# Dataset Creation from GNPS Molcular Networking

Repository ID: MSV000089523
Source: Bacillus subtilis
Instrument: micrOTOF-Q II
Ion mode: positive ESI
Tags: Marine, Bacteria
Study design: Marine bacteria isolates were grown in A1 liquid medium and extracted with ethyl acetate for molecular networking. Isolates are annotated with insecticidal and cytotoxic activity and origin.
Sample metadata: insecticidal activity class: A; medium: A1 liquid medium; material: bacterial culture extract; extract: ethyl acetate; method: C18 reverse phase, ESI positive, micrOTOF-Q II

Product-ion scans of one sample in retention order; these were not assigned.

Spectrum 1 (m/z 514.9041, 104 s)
472.905 [100], 420.906 [63], 432.935 [51], 344.944 [41]
322.987 [40], 349.904 [38], 490.929 [36], 467.092 [35]
304.978 [34], 376.905 [33], 481.966 [32], 242.975 [31]
307.114 [30], 436.877 [29], 494.979 [29], 332.952 [28]
434.926 [28], 288.986 [27], 277.014 [27], 283.141 [27]
414.908 [27], 475.904 [26], 421.038 [25], 433.071 [25]
487.146 [25], 488.894 [25], 279.085 [23], 344.054 [23]
360.194 [23], 395.953 [23], 438.908 [23], 355.340 [23]
360.958 [23], 363.034 [23], 375.120 [23], 401.021 [23]

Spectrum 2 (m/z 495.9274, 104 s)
378.901 [100], 410.871 [69], 428.893 [61], 376.893 [58]
379.900 [54], 472.913 [51], 360.973 [49], 438.940 [46]
358.899 [45], 316.892 [43], 324.892 [43], 420.930 [39]
312.950 [32], 361.876 [31], 383.960 [31], 392.892 [30]
470.984 [30], 473.908 [30], 411.878 [28], 331.900 [28]
448.180 [28], 492.972 [26], 394.946 [26], 437.970 [26]
361.965 [25], 380.187 [25], 433.941 [25], 136.927 [25]
318.926 [25], 439.694 [25], 283.079 [24], 334.935 [24]
421.916 [24], 491.163 [24], 365.966 [23], 403.909 [23]

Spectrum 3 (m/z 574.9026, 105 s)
420.919 [100], 532.922 [59], 438.918 [47], 514.906 [37]
307.960 [35], 456.917 [27], 443.926 [24], 418.979 [23]
496.900 [23], 326.918 [22], 312.960 [20], 279.961 [20]
439.952 [19], 480.808 [18], 284.928 [18], 308.922 [17]
339.143 [17], 402.907 [17], 475.958 [17], 339.959 [17]
482.178 [17], 517.899 [17], 279.084 [16], 347.146 [16]
454.898 [16], 529.836 [16], 252.975 [16], 368.918 [16]
453.914 [16], 212.976 [15], 278.081 [15], 364.936 [15]
418.833 [15], 388.927 [14], 433.978 [14], 436.901 [14]

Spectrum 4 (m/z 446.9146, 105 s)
269.086 [100], 287.098 [93], 399.104 [62], 305.122 [50]
285.106 [44], 329.074 [43], 420.895 [42], 400.117 [32]
303.128 [32], 308.889 [32], 162.036 [28], 332.165 [28]
308.126 [27], 311.132 [27], 372.083 [27], 104.041 [23]
303.936 [23], 306.125 [23], 293.917 [21], 366.865 [21]
333.155 [21], 399.212 [21], 286.114 [20], 358.915 [20]
307.887 [20], 369.113 [20], 373.175 [20], 84.976 [19]
199.984 [19], 272.824 [19], 274.916 [19], 326.880 [18]
347.043 [18], 422.157 [18], 430.058 [18], 327.996 [18]

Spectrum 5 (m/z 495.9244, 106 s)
378.908 [100], 428.880 [81], 490.921 [55], 418.884 [55]
396.926 [47], 472.901 [46], 264.897 [43], 360.908 [41]
470.872 [41], 380.895 [37], 383.938 [31], 432.886 [31]
356.943 [27], 342.895 [26], 474.885 [26], 456.891 [24]
334.914 [24], 397.209 [24], 410.878 [23], 430.914 [23]
380.261 [23], 272.003 [21], 359.944 [21], 289.939 [21]
213.961 [20], 394.893 [19], 336.970 [18], 376.888 [18]
395.209 [17], 398.947 [17], 136.968 [17], 263.927 [17]
412.857 [17], 417.244 [17], 390.946 [16], 347.920 [16]

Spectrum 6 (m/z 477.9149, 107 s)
432.924 [100], 378.925 [95], 472.926 [67], 453.962 [45]
338.961 [40], 396.927 [40], 341.013 [38], 136.929 [36]
425.931 [36], 383.938 [35], 302.926 [33], 256.913 [32]
391.939 [32], 307.006 [30], 239.930 [30], 418.865 [29]
336.936 [28], 266.976 [27], 339.946 [27], 360.256 [27]
362.926 [27], 361.989 [26], 360.898 [26], 313.146 [25]
343.140 [25], 359.967 [25], 473.908 [25], 267.190 [24]
349.082 [24], 390.940 [24], 406.051 [24], 295.945 [24]
321.954 [24], 389.134 [24], 390.848 [23], 402.923 [23]

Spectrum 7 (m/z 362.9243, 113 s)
361.238 [100], 318.928 [93], 95.061 [84], 277.044 [84]
323.116 [84], 305.175 [63], 158.975 [58], 361.024 [53]
311.947 [49], 348.093 [28], 343.196 [21]

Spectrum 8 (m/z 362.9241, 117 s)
96.040 [100], 104.042 [62], 122.067 [57], 85.071 [44]
264.132 [43], 98.055 [34], 110.130 [33], 305.082 [33]
95.079 [31], 340.076 [31], 302.025 [28], 295.053 [26]
344.077 [19], 359.289 [19], 352.852 [13], 296.097 [11]
344.273 [10], 298.303 [6]

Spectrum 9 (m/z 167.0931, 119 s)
139.094 [100], 122.067 [74], 123.075 [46], 97.059 [43]
96.043 [30], 109.079 [28], 93.052 [27], 112.034 [27]
124.078 [27], 128.053 [25], 124.006 [9], 92.042 [8]
126.134 [7], 95.931 [5], 107.893 [4], 124.979 [4]

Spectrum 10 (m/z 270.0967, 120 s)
270.097 [100], 136.060 [43], 108.045 [35], 119.031 [21]
126.053 [7], 137.055 [7], 268.112 [7], 109.048 [6]
110.051 [4], 94.031 [3], 96.050 [2], 133.078 [2]
112.035 [2], 120.086 [2], 125.022 [2], 97.025 [2]
123.064 [2], 118.056 [1], 253.094 [1], 103.057 [1]
149.083 [1], 121.090 [1], 134.080 [1], 127.053 [1]
106.072 [1], 111.079 [1]

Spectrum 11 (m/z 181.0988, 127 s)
96.036 [100], 122.059 [51], 118.061 [47], 120.066 [39]
107.059 [39], 97.038 [34], 110.062 [34], 119.064 [33]
179.079 [32], 136.071 [31], 95.864 [26], 124.036 [26]
134.065 [26], 123.080 [26], 105.050 [25], 99.081 [25]
161.111 [23], 106.068 [23], 179.198 [23], 91.064 [21]
150.018 [21], 98.063 [20], 125.068 [20], 108.062 [18]
135.879 [13], 130.056 [12], 94.039 [9], 111.123 [7]
112.038 [6], 110.986 [5], 111.947 [3]

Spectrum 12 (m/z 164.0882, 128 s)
106.052 [100], 105.074 [86], 108.056 [62], 92.023 [55]
122.053 [52], 120.041 [46], 103.049 [41], 94.057 [36]
133.091 [36], 124.062 [36], 93.050 [33], 119.033 [32]
109.046 [31], 107.089 [30], 145.081 [26], 136.053 [21]
123.075 [19], 149.105 [18], 162.117 [18], 146.063 [18]
147.093 [14], 112.905 [11]

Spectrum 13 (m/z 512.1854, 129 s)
268.103 [100], 136.061 [80], 269.102 [14], 267.081 [13]
270.101 [13], 137.060 [8], 108.045 [6], 266.103 [3]

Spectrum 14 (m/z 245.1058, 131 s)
125.070 [100], 110.059 [39], 181.100 [29], 126.079 [15]
112.045 [14], 98.055 [12], 153.108 [11], 113.026 [10]
80.046 [7], 99.062 [7], 103.057 [7], 123.085 [7]
109.074 [6], 121.075 [6], 147.074 [6], 130.085 [6]
118.083 [6], 102.085 [5], 96.040 [5], 111.050 [5]
182.091 [5], 108.090 [5], 127.046 [5], 94.020 [4]
141.012 [4], 183.137 [4], 106.060 [4], 94.053 [4]
92.044 [4], 107.058 [4], 124.120 [4], 114.040 [4]
105.068 [3], 117.057 [3], 95.012 [3], 215.080 [3]

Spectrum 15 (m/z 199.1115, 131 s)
108.048 [100], 125.068 [99], 153.095 [61], 103.050 [41]
98.044 [39], 115.063 [39], 136.066 [39], 107.057 [36]
86.052 [36], 116.061 [36], 97.039 [34], 158.098 [32]
160.077 [31], 109.087 [30], 122.050 [30], 99.039 [28]
110.053 [27], 126.031 [27], 104.045 [25], 143.088 [24]
130.067 [23], 137.028 [22], 109.039 [19], 110.982 [19]
125.897 [13]

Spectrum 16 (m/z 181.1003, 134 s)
96.040 [100], 106.059 [83], 122.052 [81], 119.031 [51]
94.053 [50], 102.101 [50], 140.064 [50], 125.077 [49]
123.065 [48], 121.067 [43], 104.045 [38], 152.076 [38]
110.056 [37], 118.063 [36], 117.055 [29], 97.959 [24]
105.033 [21], 120.106 [18], 96.133 [11], 99.038 [9]
93.027 [8]

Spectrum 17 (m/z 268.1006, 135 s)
136.061 [100], 108.044 [31], 119.030 [27], 137.056 [15]
110.058 [11], 109.051 [7], 126.052 [7], 266.081 [5]
94.050 [5], 122.038 [4], 138.040 [4], 105.071 [4]
96.040 [4], 125.060 [4], 91.049 [4], 250.100 [3]
107.047 [3], 112.019 [3], 132.041 [3], 130.094 [3]
220.066 [2], 120.037 [2]

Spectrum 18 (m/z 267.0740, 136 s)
136.060 [100], 119.032 [52], 137.053 [21], 94.033 [16]
120.033 [9], 265.126 [9], 107.043 [8], 110.028 [6]
124.032 [6], 141.093 [6], 111.011 [5], 114.072 [5]
126.058 [5], 136.986 [5], 95.036 [5], 106.019 [4]
116.089 [4], 206.075 [4], 208.947 [4], 121.044 [4]
105.065 [4], 97.029 [3], 145.044 [3], 135.973 [3]
115.039 [3], 109.063 [3], 112.049 [3], 92.029 [3]
113.053 [2], 136.886 [2], 135.888 [2]

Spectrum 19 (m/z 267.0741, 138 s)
136.063 [100], 109.052 [23], 137.048 [18], 119.036 [14]
105.063 [11], 120.044 [9], 108.066 [7], 168.014 [5]
110.006 [5], 123.090 [5], 233.082 [5], 115.083 [5]
130.050 [5], 107.055 [4], 126.964 [4], 110.114 [4]
95.061 [3], 127.052 [3], 115.036 [3], 91.051 [3]
118.952 [2]

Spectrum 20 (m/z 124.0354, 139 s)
108.045 [100]

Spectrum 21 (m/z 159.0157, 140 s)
115.046 [100], 103.047 [52], 130.076 [43], 117.053 [30]
103.131 [16]

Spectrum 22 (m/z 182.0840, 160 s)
94.057 [100], 122.058 [99], 110.043 [49], 136.075 [42]
109.065 [35], 148.065 [31], 97.063 [27], 95.079 [26]
139.087 [25], 123.083 [24], 93.036 [22], 140.067 [21]
132.045 [21], 165.066 [21], 107.065 [20], 118.060 [20]
147.071 [20], 164.087 [18], 112.032 [18], 108.091 [15]
106.057 [15], 178.144 [13], 135.040 [12], 95.029 [11]
127.876 [11], 129.974 [9], 101.980 [8], 108.911 [8]
119.993 [8], 96.037 [8], 136.981 [3]

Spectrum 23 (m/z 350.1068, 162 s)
350.110 [100], 172.067 [29], 119.031 [11], 124.033 [11]
108.069 [10], 110.056 [8], 264.098 [8], 258.090 [7]
309.129 [7], 148.067 [7], 111.071 [7], 311.048 [7]
269.130 [7], 134.050 [6], 134.925 [6], 218.072 [6]
96.054 [6], 95.052 [6], 348.180 [6], 286.143 [5]
176.031 [5], 173.067 [5], 293.098 [5], 263.982 [5]
316.182 [4], 287.048 [4], 142.056 [3], 285.225 [3]
131.983 [3], 313.108 [3], 273.892 [3], 334.129 [3]
190.082 [3], 310.750 [2], 145.056 [2], 132.858 [2]

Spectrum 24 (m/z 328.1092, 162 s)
310.102 [100], 268.089 [71], 150.070 [63], 133.054 [48]
311.114 [37], 97.038 [27], 297.096 [27], 140.102 [23]
326.151 [22], 101.051 [21], 284.972 [20], 122.065 [20]
275.071 [20], 292.072 [20], 147.077 [18], 108.039 [18]
138.066 [18], 134.064 [17], 255.982 [17], 276.109 [17]
109.041 [17], 255.121 [17], 118.056 [16], 136.077 [16]
308.110 [16], 290.085 [16], 123.062 [15], 110.056 [14]
269.105 [14], 267.064 [14], 288.959 [14], 270.117 [13]
257.985 [12], 308.017 [12], 106.067 [11], 121.099 [10]

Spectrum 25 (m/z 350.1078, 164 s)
350.108 [100], 172.068 [31], 218.069 [21], 119.030 [12]
348.113 [9], 96.078 [6], 108.057 [6], 120.931 [5]
159.053 [5], 186.943 [5], 324.089 [5], 116.959 [5]
148.074 [5], 273.046 [5], 105.030 [5], 122.057 [5]
135.054 [5], 219.170 [5], 300.047 [5], 291.149 [5]
316.052 [5], 120.042 [5], 123.041 [5], 134.926 [5]
276.132 [5], 288.104 [5], 124.090 [4], 301.028 [4]
126.053 [4], 269.113 [4], 332.063 [4], 125.073 [4]
92.051 [4], 95.005 [4], 263.102 [4], 268.026 [4]

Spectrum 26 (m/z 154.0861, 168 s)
136.067 [100], 93.050 [80], 111.050 [76], 106.063 [69]
109.029 [56], 96.038 [52], 112.037 [47], 92.040 [46]
108.087 [45], 139.052 [43], 95.064 [42], 94.056 [41]
127.085 [39], 152.026 [35], 110.027 [32], 108.902 [21]
136.163 [6]

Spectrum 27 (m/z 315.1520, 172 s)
315.153 [100], 123.084 [13], 297.133 [8], 108.043 [6]
281.147 [5], 112.033 [4], 97.040 [4], 152.091 [3]
110.066 [3], 296.096 [3], 120.032 [3], 295.092 [3]
284.062 [3], 153.044 [3], 269.150 [3], 114.024 [3]
96.076 [2], 134.955 [2], 119.032 [2], 299.151 [2]
313.075 [2], 249.124 [2], 99.946 [2], 102.969 [2]
146.062 [2], 91.053 [2], 109.064 [2], 277.082 [2]
107.052 [2], 279.080 [2], 283.101 [2], 298.143 [2]
166.075 [2], 270.126 [2], 288.041 [2], 303.061 [2]

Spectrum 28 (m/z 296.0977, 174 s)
278.082 [100], 296.102 [80], 105.044 [33], 280.091 [29]
260.072 [23], 294.110 [21], 267.146 [20], 110.039 [19]
173.053 [19], 134.071 [19], 129.061 [18], 191.976 [18]
137.037 [18], 250.082 [18], 180.099 [16], 279.092 [16]
276.128 [15], 96.048 [15], 109.068 [15], 126.052 [13]
264.096 [13], 135.092 [13], 97.047 [13], 111.116 [13]
273.015 [12], 277.807 [12], 123.040 [11], 167.050 [11]
251.100 [11], 108.949 [11], 121.050 [11], 277.710 [11]
253.973 [10], 266.103 [10], 293.160 [10], 154.058 [9]

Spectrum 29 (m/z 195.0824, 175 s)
95.059 [100], 110.054 [83], 100.999 [54], 93.040 [53]
105.049 [53], 130.085 [51], 141.060 [48], 121.094 [46]
111.043 [45], 112.048 [45], 122.087 [45], 132.080 [44]
123.068 [43], 167.082 [43], 134.072 [41], 135.094 [37]
138.050 [37], 107.051 [36], 107.132 [35], 120.049 [35]
98.052 [34], 126.077 [32], 118.039 [31], 121.933 [25]
166.064 [25], 122.005 [21], 118.129 [19], 124.048 [16]

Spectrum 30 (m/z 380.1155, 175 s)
380.118 [100], 125.071 [56], 282.100 [35], 378.133 [33]
105.067 [24], 361.154 [24], 250.103 [22], 109.063 [22]
364.177 [20], 293.039 [20], 344.088 [20], 345.093 [20]
132.102 [19], 162.058 [19], 158.029 [19], 333.092 [18]
338.031 [18], 272.099 [17], 323.064 [17], 248.071 [17]
350.060 [17], 123.950 [16], 351.020 [16], 363.319 [16]
313.021 [15], 254.023 [15], 324.043 [15], 118.056 [14]
137.036 [14], 138.051 [14], 314.022 [14], 334.043 [14]
189.096 [14], 335.101 [14], 349.153 [14], 377.086 [13]

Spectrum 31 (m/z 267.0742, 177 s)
136.058 [100], 119.034 [49], 137.043 [20], 118.065 [13]
108.072 [13], 138.083 [13], 265.071 [13], 122.063 [12]
110.060 [11], 149.043 [11], 97.035 [10], 135.951 [10]
143.073 [8], 109.965 [7], 99.057 [7], 107.039 [7]
108.948 [7], 250.135 [7], 129.040 [6], 114.030 [4]
93.095 [4], 91.083 [3], 110.920 [3], 186.963 [3]
94.040 [2], 136.818 [2]

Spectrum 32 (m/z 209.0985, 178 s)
150.058 [100], 94.061 [58], 104.046 [39], 122.067 [38]
95.059 [34], 106.064 [33], 115.073 [30], 93.046 [27]
91.041 [17], 135.088 [16], 96.073 [15], 209.095 [15]
107.053 [15], 110.057 [15], 118.057 [14], 114.114 [14]
98.055 [13], 114.055 [13], 134.055 [12], 175.041 [12]
119.048 [11], 140.031 [10], 117.078 [10], 125.019 [10]
108.058 [10], 124.073 [9], 105.034 [9], 123.086 [8]
92.076 [7], 97.047 [7], 109.045 [7], 126.102 [7]
156.129 [6], 135.024 [5], 160.827 [3], 106.971 [3]

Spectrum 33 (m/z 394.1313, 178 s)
262.099 [100], 394.128 [77], 267.085 [24], 110.075 [23]
392.130 [21], 286.145 [16], 309.003 [15], 375.189 [15]
299.020 [13], 347.148 [13], 377.031 [12], 263.988 [12]
111.037 [12], 264.101 [12], 308.020 [12], 354.029 [12]
126.087 [11], 134.056 [11], 153.811 [11], 289.198 [11]
337.331 [11], 167.033 [11], 307.030 [11], 374.193 [11]
151.091 [11], 278.036 [11], 334.018 [11], 198.106 [10]
254.968 [10], 344.795 [10], 293.057 [10], 346.139 [10]
377.154 [10], 123.060 [10], 239.207 [10], 312.158 [10]

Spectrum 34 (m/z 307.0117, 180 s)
155.079 [100], 305.116 [56], 287.098 [50], 291.046 [32]
127.081 [30], 111.080 [29], 291.180 [29], 254.099 [28]
108.043 [27], 109.095 [26], 110.094 [26], 127.043 [25]
113.104 [25], 105.029 [24], 107.063 [24], 118.917 [24]
120.051 [24], 98.050 [23], 121.077 [23], 139.126 [23]
174.077 [23], 265.010 [23], 288.087 [21], 284.031 [21]
162.064 [19], 271.000 [19], 282.151 [19], 304.989 [19]
266.126 [18], 293.042 [18], 164.101 [18], 128.060 [16]
263.995 [16], 119.048 [14], 153.039 [14], 148.070 [14]

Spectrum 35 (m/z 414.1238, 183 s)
267.074 [100], 282.085 [67], 269.082 [26], 268.079 [23]
412.266 [8], 300.069 [6], 278.116 [6], 356.984 [6]
317.155 [6], 290.079 [5], 283.056 [5], 126.046 [5]
285.034 [5], 412.135 [5], 328.097 [5], 280.108 [5]
97.044 [5], 122.065 [4], 316.097 [4], 260.050 [4]
264.034 [4], 348.126 [4], 351.095 [4], 384.068 [4]
107.115 [4], 259.099 [4], 378.939 [4], 376.052 [4]
262.080 [4], 381.883 [4], 396.251 [4], 288.049 [3]
330.989 [3], 337.182 [3], 254.069 [3], 307.079 [3]

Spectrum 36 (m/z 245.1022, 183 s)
125.073 [100], 181.096 [39], 153.096 [15], 126.074 [14]
99.085 [8], 113.022 [8], 110.042 [6], 98.070 [6]
134.026 [6], 102.089 [6], 112.052 [6], 105.034 [6]
120.067 [5], 96.072 [5], 108.078 [4], 121.073 [4]
127.037 [4], 122.025 [4], 109.073 [4], 227.132 [4]
111.054 [4], 94.031 [3], 97.084 [3], 182.098 [3]
151.051 [2], 154.116 [2], 122.093 [2]

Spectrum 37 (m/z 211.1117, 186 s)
106.063 [100], 134.057 [61], 152.065 [39], 104.046 [31]
94.065 [28], 122.064 [27], 124.073 [26], 115.051 [24]
150.056 [22], 108.041 [17], 110.060 [17], 164.072 [14]
123.063 [14], 140.070 [13], 105.057 [13], 127.086 [12]
93.051 [12], 135.072 [12], 91.045 [9], 114.087 [9]
112.107 [8], 99.035 [8], 95.053 [8], 125.021 [7]
133.075 [7], 141.062 [7], 126.047 [6], 168.075 [6]
120.067 [6], 101.057 [6], 138.099 [6], 107.055 [6]
153.065 [6], 99.099 [5], 103.048 [5], 139.050 [5]

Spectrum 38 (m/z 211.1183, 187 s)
134.060 [100], 152.072 [56], 106.061 [55], 94.061 [41]
104.049 [32], 98.056 [29], 115.057 [28], 122.063 [21]
123.061 [18], 150.052 [16], 124.074 [16], 119.060 [12]
117.053 [12], 140.054 [11], 116.055 [11], 105.039 [10]
153.073 [8], 108.045 [8], 109.053 [8], 107.076 [7]
92.034 [7], 93.060 [6], 138.119 [6], 121.005 [6]
118.077 [6], 209.091 [5], 151.047 [5], 131.949 [5]
139.049 [5], 95.073 [4], 96.074 [4], 153.166 [4]
178.043 [4], 97.078 [4], 111.014 [4], 130.057 [3]

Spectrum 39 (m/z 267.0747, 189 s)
136.060 [100], 267.071 [77], 265.124 [55], 110.090 [30]
127.106 [28], 96.028 [26], 154.053 [26], 109.029 [24]
249.068 [24], 135.060 [24], 106.048 [23], 134.057 [23]
119.075 [23], 91.052 [22], 169.078 [22], 133.075 [16]
122.061 [16], 155.086 [16], 114.107 [8], 140.032 [7]
106.947 [5], 117.997 [4], 108.097 [3]

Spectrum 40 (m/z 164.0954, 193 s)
105.066 [100], 108.051 [35], 106.070 [30], 122.054 [30]
121.045 [28], 103.050 [25], 119.029 [21], 120.047 [20]
94.035 [17], 110.071 [16], 123.082 [16], 96.066 [14]
124.038 [14], 104.042 [14], 107.047 [13], 148.067 [12]
129.044 [11], 93.021 [10], 95.050 [10], 152.024 [10]
146.065 [9], 153.826 [9], 137.014 [8], 137.062 [7]
135.039 [6], 149.114 [5], 138.069 [5]
